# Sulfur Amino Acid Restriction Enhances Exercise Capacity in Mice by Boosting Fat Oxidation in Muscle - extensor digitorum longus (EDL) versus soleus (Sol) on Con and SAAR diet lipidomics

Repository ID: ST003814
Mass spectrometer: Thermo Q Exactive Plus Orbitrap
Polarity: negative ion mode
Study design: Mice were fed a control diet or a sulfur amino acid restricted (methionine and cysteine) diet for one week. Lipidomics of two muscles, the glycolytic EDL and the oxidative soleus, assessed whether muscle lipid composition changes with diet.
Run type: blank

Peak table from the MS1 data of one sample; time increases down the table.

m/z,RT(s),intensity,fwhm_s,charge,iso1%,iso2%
251.129,839,2.3e4,33,-,-,-
551.504,839,1.7e4,14,-,-,-
423.223,840,2.4e4,23,-,-,-
239.060,840,2.2e4,9,-,-,-
740.589,840,2.0e4,19,-,-,-
710.649,840,1.9e4,11,-,-,-
663.630,842,3.1e4,7,-,-,-
341.830,842,2.8e4,14,-,-,-
577.557,842,2.7e4,6,-,-,-
665.610,842,2.6e4,16,-,-,-
243.087,842,2.5e4,17,-,-,-
422.929,842,2.4e4,40,-,-,-
649.614,843,3.8e4,14,-,-,-
965.853,843,2.5e4,7,-,-,-
403.264,843,2.3e4,38,-,-,-
389.182,845,2.9e4,141,-,-,-
669.494,845,2.3e4,20,-,-,-
563.541,845,2.1e4,14,-,-,-
522.323,845,2.1e4,19,-,-,-
357.853,845,2.0e4,33,-,-,-
489.191,845,1.8e4,16,-,-,-
342.112,846,5.7e4,263,-,-,-
397.369,846,3.8e4,26,-,-,-
211.134,846,3.4e4,41,-,-,-
977.797,846,2.3e4,9,-,-,-
647.599,846,2.1e4,20,-,-,-
255.952,846,1.9e4,11,-,-,-
676.280,847,5.9e4,19,-,-,-
268.942,847,2.3e4,24,-,-,-
465.431,847,2.2e4,34,-,-,-
662.970,847,2.0e4,26,-,-,-
269.103,847,1.9e4,17,-,-,-
736.220,847,1.8e4,20,-,-,-
461.334,849,3.0e4,14,-,-,-
593.588,849,2.5e4,9,-,-,-
297.135,849,2.3e4,7,-,-,-
682.334,850,3.8e4,6,-,-,-
767.567,850,2.1e4,17,-,-,-
612.522,850,2.1e4,10,-,-,-
271.192,850,2.1e4,29,-,-,-
264.853,850,2.0e4,13,-,-,-
653.500,850,1.9e4,6,-,-,-
659.550,850,1.8e4,7,-,-,-
357.881,852,2.5e4,68,-,-,-
387.203,852,2.4e4,11,-,-,-
950.769,852,2.1e4,9,-,-,-
567.511,853,3.2e4,6,-,-,-
554.878,853,2.2e4,37,-,-,-
257.948,853,2.1e4,21,-,-,-
397.226,855,2.5e4,46,-,-,-
225.113,855,2.3e4,36,-,-,-
745.569,855,2.1e4,6,-,-,-
665.966,855,2.0e4,13,-,-,-
448.100,855,1.8e4,17,-,-,-
331.177,855,1.7e4,16,-,-,-
384.943,855,1.7e4,16,-,-,-
553.281,856,2.1e4,21,-,-,-
481.463,856,2.0e4,10,-,-,-
283.155,856,1.8e4,20,-,-,-
579.536,856,1.8e4,7,-,-,-
780.249,857,6.2e4,11,-,-,-
683.607,857,3.3e4,14,-,-,-
782.246,857,2.8e4,6,-,-,-
475.175,857,1.9e4,9,-,-,-
305.023,859,5.6e4,331,-,-,-
661.615,859,5.0e4,14,-,-,-
807.268,859,3.1e4,7,-,-,-
500.169,859,2.8e4,9,-,-,-
421.330,859,2.7e4,10,-,-,-
357.192,859,2.4e4,38,-,-,-
297.171,859,2.0e4,13,-,-,-
301.166,859,2.0e4,40,-,-,-
286.036,859,1.9e4,20,-,-,-
681.982,859,1.8e4,21,-,-,-
231.979,860,5.7e4,241,-,-,-
490.147,860,4.2e4,64,-,-,-
783.564,860,3.5e4,14,-,-,-
502.166,860,3.4e4,7,-,-,-
217.108,860,2.5e4,70,-,-,-
225.799,860,2.0e4,21,-,-,-
654.569,862,5.8e4,10,-,-,-
627.550,862,3.3e4,17,-,-,-
325.166,862,3.0e4,90,-,-,-
343.140,862,2.7e4,17,-,-,-
724.618,862,2.5e4,19,-,-,-
793.540,862,2.2e4,23,-,-,-
355.286,862,1.7e4,17,-,-,-
752.415,863,4.4e4,10,-,-,-
754.412,863,4.1e4,9,-,-,-
777.629,863,2.4e4,13,-,-,-
793.628,863,2.2e4,16,-,-,-
818.591,865,2.9e4,16,-,-,-
289.993,865,2.4e4,29,-,-,-
256.913,865,1.9e4,7,-,-,-
257.687,865,1.8e4,34,-,-,-
635.599,866,4.3e4,13,1,41,-
481.427,866,2.7e4,26,-,-,-
244.976,866,2.5e4,40,-,-,-
811.588,866,2.3e4,27,-,-,-
327.145,866,2.3e4,60,-,-,-
771.588,866,1.8e4,7,-,-,-
794.328,867,5.2e4,19,-,-,-
302.939,867,2.8e4,144,-,-,-
321.814,867,2.7e4,71,-,-,-
914.295,867,2.6e4,19,-,-,-
773.639,867,2.1e4,10,-,-,-
966.764,867,2.0e4,30,-,-,-
800.318,869,6.1e4,29,-,-,-
776.337,869,2.7e4,16,-,-,-
761.592,869,2.7e4,27,-,-,-
636.279,870,4.1e4,9,-,-,-
315.182,872,2.5e4,73,-,-,-
311.223,872,2.3e4,16,-,-,-
239.060,872,2.1e4,11,-,-,-
724.620,872,1.9e4,20,-,-,-
212.911,873,2.8e4,100,-,-,-
791.293,873,2.7e4,21,-,-,-
202.903,873,1.7e4,14,-,-,-
312.291,875,3.2e4,9,-,-,-
593.552,875,2.5e4,7,-,-,-
571.868,875,2.5e4,40,-,-,-
416.075,875,2.5e4,76,-,-,-
817.583,875,2.4e4,11,-,-,-
553.948,875,2.0e4,14,-,-,-
323.189,875,1.7e4,9,-,-,-
411.385,876,5.7e4,19,-,-,-
605.589,876,4.8e4,10,1,46,-
483.133,876,4.7e4,176,-,-,-
211.134,876,4.7e4,128,-,-,-
469.029,876,2.0e4,17,-,-,-
749.668,877,3.1e4,17,-,-,-
515.390,877,3.1e4,30,-,-,-
201.905,877,2.6e4,17,-,-,-
359.172,877,2.5e4,31,-,-,-
313.130,877,2.3e4,29,-,-,-
819.315,877,2.3e4,11,-,-,-
533.847,877,2.1e4,13,-,-,-
801.322,877,2.0e4,13,-,-,-
551.803,877,1.6e4,10,-,-,-
357.881,879,2.9e4,71,-,-,-
763.278,879,2.4e4,14,-,-,-
387.203,879,2.2e4,29,-,-,-
777.627,879,2.2e4,21,-,-,-
665.356,879,2.1e4,13,-,-,-
626.548,879,2.1e4,10,-,-,-
251.129,879,1.9e4,30,-,-,-
659.551,879,1.8e4,13,-,-,-
663.969,879,1.8e4,11,-,-,-
271.192,879,1.8e4,16,-,-,-
401.130,880,4.9e4,232,-,-,-
786.303,880,3.1e4,29,-,-,-
295.155,880,2.9e4,88,-,-,-
792.288,880,2.4e4,21,-,-,-
658.239,880,2.3e4,16,-,-,-
489.191,882,1.9e4,39,-,-,-
448.100,883,2.2e4,23,-,-,-
264.853,883,2.2e4,27,-,-,-
243.087,883,2.1e4,34,-,-,-
721.672,885,4.2e4,27,1,74,-
234.158,885,2.3e4,40,-,-,-
549.525,885,1.7e4,13,-,-,-
671.575,886,5.6e4,9,1,50,-
225.799,886,3.0e4,16,-,-,-
553.281,886,2.7e4,19,-,-,-
836.421,886,2.4e4,11,-,-,-
721.646,886,2.3e4,26,-,-,-
339.928,886,1.8e4,11,-,-,-
353.216,886,1.7e4,7,-,-,-
554.878,887,2.3e4,30,-,-,-
209.155,887,2.3e4,29,-,-,-
771.536,887,2.3e4,6,-,-,-
674.549,889,4.6e4,11,1,55,-
469.854,889,2.2e4,37,-,-,-
286.036,889,2.2e4,26,-,-,-
355.856,889,2.1e4,24,-,-,-
262.856,889,1.9e4,13,-,-,-
270.252,889,1.9e4,11,-,-,-
256.913,889,1.8e4,13,-,-,-
495.442,890,2.6e4,27,-,-,-
283.119,890,2.6e4,20,-,-,-
207.031,890,2.1e4,23,-,-,-
245.984,890,1.9e4,9,-,-,-
799.693,892,4.7e4,13,1,65,-
691.662,892,3.7e4,10,-,-,-
696.311,892,3.1e4,10,-,-,-
802.670,893,4.5e4,11,-,-,-
707.657,893,3.1e4,11,-,-,-
551.880,893,2.9e4,83,-,-,-
914.330,895,3.8e4,31,-,-,-
796.595,895,3.5e4,81,-,-,-
697.529,895,3.1e4,10,-,-,-
277.181,895,2.7e4,96,-,-,-
773.640,895,2.1e4,11,-,-,-
790.541,896,4.2e4,10,-,-,-
703.599,896,3.9e4,17,-,-,-
619.604,896,2.7e4,10,-,-,-
235.098,896,1.9e4,10,-,-,-
309.102,897,2.6e4,54,-,-,-
659.550,897,2.1e4,11,-,-,-
267.934,899,6.0e4,181,-,-,-
418.072,899,3.2e4,61,-,-,-
827.590,899,2.8e4,7,-,-,-
760.297,899,2.7e4,19,-,-,-
403.264,899,2.6e4,67,-,-,-
327.145,899,2.1e4,6,-,-,-
280.958,900,5.8e4,234,-,-,-
473.400,900,4.7e4,11,-,-,-
956.849,900,2.5e4,41,-,-,-
748.546,902,3.6e4,43,-,-,-
301.145,902,3.3e4,56,-,-,-
289.993,902,3.3e4,20,-,-,-
234.158,902,2.4e4,16,-,-,-
313.192,902,1.9e4,11,-,-,-
357.192,903,2.8e4,30,-,-,-
240.871,903,2.2e4,38,-,-,-
257.176,903,2.2e4,34,-,-,-
605.588,903,2.2e4,23,-,-,-
357.853,903,2.1e4,46,-,-,-
697.588,905,4.0e4,11,-,-,-
281.176,905,3.5e4,108,-,-,-
645.558,905,3.3e4,41,-,-,-
261.892,905,3.0e4,114,-,-,-
688.967,905,2.8e4,31,-,-,-
789.636,905,2.7e4,24,-,-,-
663.969,905,2.5e4,24,-,-,-
244.976,905,2.5e4,29,-,-,-
424.178,906,2.9e4,37,-,-,-
251.129,906,2.8e4,23,-,-,-
316.880,906,2.6e4,48,-,-,-
323.189,906,2.5e4,17,-,-,-
533.847,906,2.4e4,41,-,-,-
701.334,906,2.2e4,16,-,-,-
649.514,907,5.8e4,13,-,-,-
571.832,907,3.0e4,83,-,-,-
304.707,907,2.1e4,9,-,-,-
734.944,907,2.1e4,23,-,-,-
703.662,909,3.3e4,14,-,-,-
791.761,909,3.2e4,9,-,-,-
283.111,909,3.0e4,101,-,-,-
758.960,909,3.0e4,13,-,-,-
290.969,909,2.9e4,64,-,-,-
475.175,909,2.4e4,33,-,-,-
395.389,909,2.1e4,9,-,-,-
270.216,909,2.1e4,23,-,-,-
253.145,909,2.1e4,11,-,-,-
297.135,909,2.0e4,11,-,-,-
844.452,909,2.0e4,10,-,-,-
966.763,910,3.0e4,31,-,-,-
276.943,910,2.5e4,46,-,-,-
331.140,910,2.5e4,24,-,-,-
381.231,910,2.0e4,14,-,-,-
437.436,912,3.3e4,48,-,-,-
359.172,912,2.5e4,14,-,-,-
269.140,912,2.4e4,9,-,-,-
843.635,912,2.3e4,14,-,-,-
509.457,912,2.2e4,9,-,-,-
822.441,912,2.0e4,13,-,-,-
467.411,913,4.7e4,37,-,-,-
220.936,913,3.3e4,124,-,-,-
667.517,914,6.2e4,14,-,-,-
696.612,914,5.0e4,10,-,-,-
794.462,914,4.3e4,9,-,-,-
796.459,914,4.0e4,7,-,-,-
761.703,914,3.8e4,24,-,-,-
669.597,914,1.9e4,6,-,-,-
677.646,916,3.7e4,9,-,-,-
321.814,916,3.2e4,66,-,-,-
225.799,916,2.5e4,24,-,-,-
255.362,916,2.4e4,11,-,-,-
721.646,916,2.4e4,16,-,-,-
655.980,916,2.3e4,13,-,-,-
623.490,917,2.4e4,9,-,-,-
532.194,919,2.4e4,6,-,-,-
548.016,922,2.9e4,16,-,-,-
463.346,922,2.7e4,6,-,-,-
411.348,922,2.7e4,13,-,-,-
418.072,922,2.5e4,20,-,-,-
621.475,923,5.1e4,13,1,61,-
393.374,923,4.9e4,23,-,-,-
323.004,923,4.0e4,265,-,-,-
201.077,923,2.6e4,43,-,-,-
353.216,923,2.4e4,31,-,-,-
727.512,924,3.8e4,21,-,-,-
295.228,924,2.7e4,74,-,-,-
220.936,924,2.7e4,20,-,-,-
761.927,924,2.6e4,24,-,-,-
468.306,924,2.1e4,14,-,-,-
777.626,924,2.1e4,10,-,-,-
647.636,926,3.5e4,7,-,-,-
283.418,926,3.0e4,63,-,-,-
298.247,926,2.8e4,24,-,-,-
797.383,926,2.7e4,57,-,-,-
255.364,926,2.6e4,13,-,-,-
763.279,926,2.5e4,13,-,-,-
984.879,926,2.4e4,19,-,-,-
832.560,927,3.8e4,40,-,-,-
740.589,927,3.2e4,77,-,-,-
553.948,927,2.7e4,17,-,-,-
416.075,927,2.5e4,23,-,-,-
240.871,927,2.3e4,16,-,-,-
387.203,927,2.3e4,36,-,-,-
448.100,927,2.1e4,11,-,-,-
763.716,929,4.4e4,17,-,-,-
423.112,929,4.0e4,157,-,-,-
309.102,929,2.7e4,14,-,-,-
791.713,929,2.6e4,17,-,-,-
256.913,929,2.6e4,24,-,-,-
234.158,929,2.5e4,34,-,-,-
327.145,929,2.3e4,24,-,-,-
864.446,930,3.7e4,44,-,-,-
695.548,930,3.3e4,11,-,-,-
609.559,932,3.5e4,7,-,-,-
647.574,932,3.2e4,10,-,-,-
325.311,933,3.1e4,11,-,-,-
422.930,933,2.6e4,28,-,-,-
542.215,934,4.2e4,20,-,-,-
685.590,934,3.4e4,11,-,-,-
807.611,936,3.2e4,105,-,-,-
239.093,936,3.2e4,10,-,-,-
270.216,936,2.5e4,20,-,-,-
827.725,937,4.4e4,13,1,60,-
599.490,937,4.0e4,11,-,-,-
290.969,937,3.4e4,40,-,-,-
830.700,937,3.1e4,6,1,83,-
283.119,937,3.0e4,44,-,-,-
383.380,937,2.6e4,11,-,-,-
341.966,937,2.6e4,27,-,-,-
245.984,937,2.2e4,41,-,-,-
681.532,939,4.7e4,21,-,-,-
724.343,939,3.7e4,10,-,-,-
775.645,939,3.6e4,13,-,-,-
749.704,939,3.3e4,9,-,-,-
463.377,939,3.0e4,14,-,-,-
571.868,939,2.7e4,23,-,-,-
211.063,939,2.6e4,13,-,-,-
551.880,939,2.4e4,18,-,-,-
659.550,939,2.3e4,26,-,-,-
708.627,940,4.3e4,13,-,-,-
319.817,940,3.3e4,157,-,-,-
804.294,940,2.8e4,10,-,-,-
733.708,940,2.7e4,11,-,-,-
217.108,940,2.5e4,41,-,-,-
705.652,942,6.2e4,11,1,59,-
805.612,942,2.6e4,21,-,-,-
355.112,943,3.1e4,55,-,-,-
244.976,943,3.0e4,33,-,-,-
548.016,943,3.0e4,28,-,-,-
213.077,943,3.0e4,125,-,-,-
966.763,943,2.8e4,27,-,-,-
760.307,943,2.7e4,9,-,-,-
773.670,943,2.5e4,21,-,-,-
798.607,943,2.5e4,10,-,-,-
544.212,944,3.1e4,13,-,-,-
357.192,944,2.9e4,36,-,-,-
999.865,944,2.8e4,14,-,-,-
467.410,944,2.7e4,17,-,-,-
721.646,944,2.7e4,20,-,-,-
973.811,946,5.2e4,14,1,64,65
758.964,946,3.0e4,13,-,-,-
967.882,946,3.0e4,13,-,-,-
259.155,946,2.5e4,16,-,-,-
688.967,947,3.1e4,26,-,-,-
766.378,947,3.0e4,17,-,-,-
263.772,947,3.0e4,135,-,-,-
316.880,947,2.8e4,48,-,-,-
301.130,947,2.8e4,122,-,-,-
761.935,947,2.7e4,17,-,-,-
553.281,947,2.7e4,27,-,-,-
923.633,947,2.5e4,95,-,-,-
825.583,949,5.8e4,14,1,78,-
625.506,949,5.5e4,21,-,-,-
655.979,949,2.8e4,20,-,-,-
359.171,949,2.8e4,10,-,-,-
407.282,949,2.3e4,18,-,-,-
699.544,950,6.1e4,35,-,-,-
379.156,950,5.0e4,266,-,-,-
290.030,950,3.1e4,60,-,-,-
369.301,950,3.1e4,84,-,-,-
703.514,950,3.1e4,21,-,-,-
861.646,950,2.6e4,7,-,-,-
455.166,950,2.4e4,17,-,-,-
309.102,951,3.2e4,23,-,-,-
285.135,951,2.9e4,28,-,-,-
838.308,953,5.5e4,11,-,-,-
819.790,953,4.6e4,33,1,76,-
403.264,953,3.6e4,35,-,-,-
226.824,953,3.2e4,169,-,-,-
286.036,953,3.1e4,18,-,-,-
269.140,953,2.3e4,17,-,-,-
271.835,954,5.0e4,284,-,-,-
727.565,954,4.9e4,33,-,-,-
683.607,954,4.7e4,6,-,-,-
495.442,954,4.3e4,30,-,-,-
851.535,954,4.3e4,27,1,80,-
685.591,954,3.8e4,7,-,-,-
325.166,954,3.7e4,71,-,-,-
756.554,954,3.6e4,16,-,-,-
451.843,954,3.6e4,195,-,-,-
766.614,954,3.5e4,137,-,-,-
745.708,954,3.3e4,20,-,-,-
